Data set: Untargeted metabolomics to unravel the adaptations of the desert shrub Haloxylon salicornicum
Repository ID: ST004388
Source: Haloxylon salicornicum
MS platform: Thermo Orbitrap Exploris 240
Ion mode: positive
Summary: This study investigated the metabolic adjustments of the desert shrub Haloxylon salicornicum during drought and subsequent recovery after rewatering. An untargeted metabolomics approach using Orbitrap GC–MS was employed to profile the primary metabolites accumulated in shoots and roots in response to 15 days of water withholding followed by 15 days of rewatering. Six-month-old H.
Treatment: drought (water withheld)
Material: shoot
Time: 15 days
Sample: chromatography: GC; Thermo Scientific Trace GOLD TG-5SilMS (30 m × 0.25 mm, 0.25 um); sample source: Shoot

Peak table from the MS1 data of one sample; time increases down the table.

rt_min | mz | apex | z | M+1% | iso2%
13.36 | 217.108 | 2.9e7 | 1 | 14 | -
13.37 | 129.037 | 1.9e7 | 1 | 3 | -
13.37 | 45.016 | 1.6e7 | - | - | -
13.37 | 59.031 | 1.2e7 | - | - | -
13.38 | 61.011 | 1.2e7 | - | - | -
13.38 | 75.026 | 4.2e7 | - | - | -
13.38 | 75.044 | 1.0e7 | - | - | -
13.38 | 193.068 | 3.9e7 | - | - | -
13.38 | 251.092 | 1.0e7 | 1 | 20 | 6
13.38 | 91.054 | 1.0e7 | - | - | -
13.38 | 169.068 | 9.5e6 | 1 | 9 | 4
13.38 | 45.016 | 3.0e7 | - | - | -
13.38 | 61.011 | 1.2e7 | - | - | -
13.40 | 116.089 | 3.5e7 | 1 | 5 | 4
13.42 | 45.016 | 3.5e7 | - | - | -
13.42 | 75.044 | 1.6e7 | - | - | -
13.42 | 59.031 | 1.4e7 | - | - | -
13.43 | 129.037 | 3.7e7 | - | - | -
13.43 | 75.044 | 4.6e7 | - | - | -
13.43 | 59.031 | 3.6e7 | - | - | -
13.43 | 151.042 | 2.8e7 | - | - | -
13.43 | 220.100 | 2.3e7 | - | - | -
13.43 | 132.030 | 1.3e7 | - | - | -
13.43 | 74.042 | 1.2e7 | - | - | -
13.43 | 91.057 | 7.1e7 | 1 | 4 | 4
13.43 | 293.147 | 5.8e7 | 1 | 19 | 4
13.43 | 205.125 | 1.9e7 | - | - | -
13.43 | 206.120 | 1.0e7 | 1 | 14 | -
13.43 | 86.042 | 1.0e7 | - | - | -
13.44 | 61.011 | 4.3e7 | - | - | -
13.44 | 74.050 | 4.2e7 | - | - | -
13.44 | 167.056 | 3.3e7 | - | - | -
13.44 | 133.014 | 2.3e7 | - | - | -
13.44 | 131.035 | 1.6e7 | - | - | -
13.44 | 204.087 | 1.3e7 | - | - | -
13.44 | 220.112 | 1.1e7 | - | - | -
13.44 | 148.061 | 1.1e7 | - | - | -
13.44 | 331.133 | 6.8e7 | 1 | 26 | 13
13.44 | 150.045 | 2.6e7 | 1 | 9 | -
13.44 | 229.119 | 1.2e7 | - | - | -
13.45 | 129.061 | 4.4e7 | - | - | -
13.45 | 59.031 | 2.5e7 | - | - | -
13.45 | 130.032 | 1.9e7 | - | - | -
13.45 | 241.082 | 1.5e7 | 1 | 18 | -
13.45 | 216.087 | 1.1e7 | - | - | -
13.45 | 201.100 | 9.9e6 | - | - | -
13.46 | 162.077 | 1.3e7 | - | - | -
13.46 | 303.138 | 2.6e7 | 1 | 27 | -
13.46 | 59.031 | 2.3e7 | - | - | -
13.46 | 232.082 | 1.0e7 | - | - | -
13.46 | 132.048 | 9.5e6 | - | - | -
13.46 | 74.046 | 6.6e7 | 1 | 4 | -
13.46 | 116.053 | 5.9e7 | - | - | -
13.46 | 151.024 | 5.5e7 | - | - | -
13.46 | 61.011 | 4.4e7 | - | - | -
13.46 | 59.031 | 3.0e7 | - | - | -
13.46 | 46.995 | 2.7e7 | - | - | -
13.46 | 118.032 | 2.5e7 | - | - | -
13.46 | 187.048 | 2.4e7 | - | - | -
13.46 | 163.097 | 2.3e7 | - | - | -
13.46 | 203.116 | 2.1e7 | - | - | -
13.46 | 158.045 | 2.0e7 | - | - | -
13.46 | 43.000 | 2.0e7 | - | - | -
13.46 | 320.153 | 1.9e7 | - | - | -
13.46 | 100.021 | 1.7e7 | - | - | -
13.46 | 213.088 | 1.1e7 | 1 | 17 | -
13.46 | 72.039 | 9.7e6 | - | - | -
13.46 | 188.056 | 2.3e7 | - | - | -
13.46 | 202.072 | 2.2e7 | - | - | -
13.46 | 276.127 | 1.1e7 | - | - | -
13.47 | 59.031 | 1.2e7 | - | - | -
13.48 | 129.037 | 3.6e7 | 1 | 3 | -
13.48 | 91.057 | 2.6e7 | - | - | -
13.48 | 157.068 | 1.9e7 | 1 | 7 | 4
13.48 | 117.037 | 1.8e7 | 1 | 4 | -
13.48 | 189.076 | 1.3e7 | - | - | -
13.48 | 129.073 | 2.8e7 | 1 | 5 | 4
13.48 | 319.158 | 2.6e7 | - | - | -
13.48 | 103.057 | 2.1e7 | 1 | 5 | -
13.48 | 307.158 | 1.7e7 | 1 | 24 | 13
13.49 | 59.031 | 1.6e7 | - | - | -
13.49 | 89.042 | 1.3e7 | - | - | -
13.49 | 59.032 | 1.4e7 | - | - | -
13.53 | 59.031 | 1.2e7 | - | - | -
13.53 | 59.031 | 1.4e7 | 1 | 3 | 5
13.54 | 156.084 | 2.3e7 | 1 | 6 | 5
13.54 | 303.174 | 2.0e7 | 1 | 25 | -
13.54 | 123.117 | 1.8e7 | 1 | 9 | -
13.54 | 81.070 | 1.5e7 | 1 | 6 | -
13.54 | 79.054 | 1.0e7 | 1 | 8 | -
13.54 | 109.101 | 1.0e7 | 1 | 9 | -
13.54 | 97.101 | 5.5e7 | 1 | 8 | -
13.54 | 174.113 | 3.9e7 | - | - | -
13.54 | 59.031 | 1.6e7 | - | - | -
13.54 | 83.086 | 1.0e7 | - | - | -
13.55 | 59.032 | 1.3e7 | - | - | -
13.55 | 217.108 | 1.1e7 | - | - | -
13.55 | 83.086 | 1.1e7 | - | - | -
13.55 | 43.054 | 3.4e7 | - | - | -
13.55 | 70.078 | 1.6e7 | 1 | 6 | -
13.56 | 41.039 | 4.3e7 | - | - | -
13.56 | 39.023 | 1.1e7 | - | - | -
13.56 | 41.039 | 4.9e7 | 1 | 4 | 1
13.56 | 69.070 | 3.4e7 | - | - | -
13.56 | 56.062 | 2.2e7 | 1 | 4 | -
13.56 | 85.101 | 4.5e7 | 1 | 7 | -
13.56 | 70.078 | 2.0e7 | 1 | 7 | -
13.56 | 83.086 | 1.7e7 | 1 | 6 | -
13.56 | 67.054 | 1.7e7 | 1 | 6 | -
13.56 | 55.054 | 5.4e7 | 1 | 4 | 1
13.56 | 39.023 | 1.1e7 | - | - | -
13.57 | 41.039 | 4.9e7 | - | - | -
13.57 | 70.078 | 1.3e7 | 1 | 8 | -
13.58 | 56.062 | 1.1e7 | - | - | -
13.58 | 174.113 | 4.2e7 | - | - | -
13.58 | 59.031 | 1.2e7 | 1 | 3 | -
13.58 | 291.150 | 1.1e7 | - | - | -
13.60 | 45.016 | 1.9e7 | - | - | -
13.61 | 61.011 | 1.1e7 | - | - | -
13.61 | 129.073 | 6.3e7 | 1 | 5 | 4
13.61 | 157.068 | 1.9e7 | 1 | 6 | 4
13.61 | 129.037 | 1.0e7 | 1 | 4 | -
13.61 | 61.011 | 1.1e7 | - | - | -
13.61 | 167.056 | 9.8e6 | - | - | -
13.62 | 117.073 | 1.2e7 | - | - | -
13.69 | 59.031 | 1.2e7 | - | - | -
13.69 | 59.031 | 1.7e7 | - | - | -
13.69 | 160.079 | 2.2e7 | - | - | -
13.69 | 277.147 | 1.3e7 | 1 | 25 | 12
13.70 | 150.045 | 1.1e7 | - | - | -
13.70 | 105.073 | 1.0e7 | 1 | 4 | 5
13.70 | 45.016 | 2.4e7 | 1 | 1 | 4
13.70 | 59.031 | 2.3e7 | 1 | 3 | -
13.70 | 91.057 | 2.2e7 | - | - | -
13.70 | 74.046 | 2.1e7 | - | - | -
13.70 | 61.011 | 1.1e7 | - | - | -
13.70 | 89.042 | 1.1e7 | - | - | -
13.70 | 147.066 | 3.1e7 | - | - | -
13.70 | 151.024 | 1.8e7 | - | - | -
13.70 | 101.042 | 1.3e7 | - | - | -
13.70 | 189.076 | 2.6e7 | - | - | -
13.71 | 75.044 | 1.1e7 | - | - | -
13.72 | 91.057 | 1.5e7 | - | - | -
13.73 | 129.073 | 1.4e7 | - | - | -
13.73 | 129.037 | 1.4e7 | 1 | 4 | 2
13.73 | 103.057 | 1.1e7 | 1 | 5 | 4
13.73 | 217.108 | 6.0e7 | - | - | -
13.73 | 117.037 | 1.7e7 | 1 | 4 | -
13.77 | 363.111 | 1.0e7 | 1 | 28 | -
13.77 | 91.057 | 1.7e7 | - | - | -
13.77 | 117.073 | 4.3e7 | - | - | -
13.78 | 420.188 | 1.9e7 | 1 | 35 | -
13.78 | 91.057 | 2.0e7 | - | - | -
13.78 | 59.031 | 1.5e7 | - | - | -
13.78 | 75.044 | 1.4e7 | - | - | -
13.78 | 89.042 | 1.0e7 | - | - | -
13.78 | 217.108 | 3.3e7 | - | - | -
13.78 | 129.037 | 9.7e6 | 1 | 3 | 50
13.78 | 129.073 | 1.4e7 | 1 | 5 | 4
13.78 | 117.037 | 1.2e7 | - | - | -
13.78 | 151.042 | 1.0e7 | - | - | -
13.78 | 167.056 | 1.3e7 | - | - | -
13.78 | 189.076 | 1.2e7 | 1 | 11 | 10
13.78 | 150.045 | 1.2e7 | - | - | -
13.78 | 147.066 | 3.7e7 | - | - | -
13.78 | 151.024 | 2.0e7 | - | - | -
13.78 | 91.057 | 2.2e7 | - | - | -
13.79 | 61.011 | 1.3e7 | - | - | -
13.79 | 75.026 | 6.8e7 | 1 | 2 | -
13.79 | 45.016 | 2.8e7 | - | - | -
13.79 | 46.995 | 1.0e7 | - | - | -
13.79 | 219.111 | 5.7e7 | - | - | -
13.79 | 203.079 | 3.0e7 | - | - | -
13.79 | 132.084 | 1.7e7 | - | - | -
13.79 | 116.053 | 5.2e7 | 1 | 4 | 3
13.79 | 129.061 | 1.5e7 | 1 | 2 | 3
13.79 | 217.071 | 1.5e7 | - | - | -
13.79 | 75.044 | 1.2e7 | - | - | -
13.84 | 45.016 | 1.7e7 | - | - | -
13.84 | 357.161 | 5.0e7 | 1 | 29 | 13
13.84 | 282.098 | 2.3e7 | 1 | 21 | 7
13.92 | 172.097 | 1.1e7 | - | - | -
13.92 | 59.031 | 2.1e7 | - | - | -
13.92 | 45.016 | 1.4e7 | - | - | -
13.92 | 175.113 | 1.2e7 | - | - | -
13.92 | 100.058 | 9.9e6 | 1 | 4 | 6
13.93 | 285.061 | 1.4e7 | 1 | 19 | 7
13.94 | 75.044 | 1.6e7 | - | - | -
13.94 | 61.011 | 1.3e7 | - | - | -
13.94 | 117.037 | 6.5e7 | 1 | 4 | 4
13.94 | 59.031 | 1.9e7 | 1 | 3 | -
13.94 | 133.014 | 1.0e7 | - | - | -
13.94 | 167.056 | 3.7e7 | - | - | -
13.94 | 45.016 | 3.5e7 | 1 | 1 | -
13.94 | 189.076 | 2.8e7 | - | - | -
13.94 | 151.042 | 2.7e7 | 1 | 3 | -
13.94 | 205.108 | 2.6e7 | 1 | 14 | 7
13.94 | 74.046 | 2.6e7 | - | - | -
13.94 | 333.137 | 1.6e7 | 1 | 33 | -
13.94 | 129.073 | 1.4e7 | 1 | 5 | -
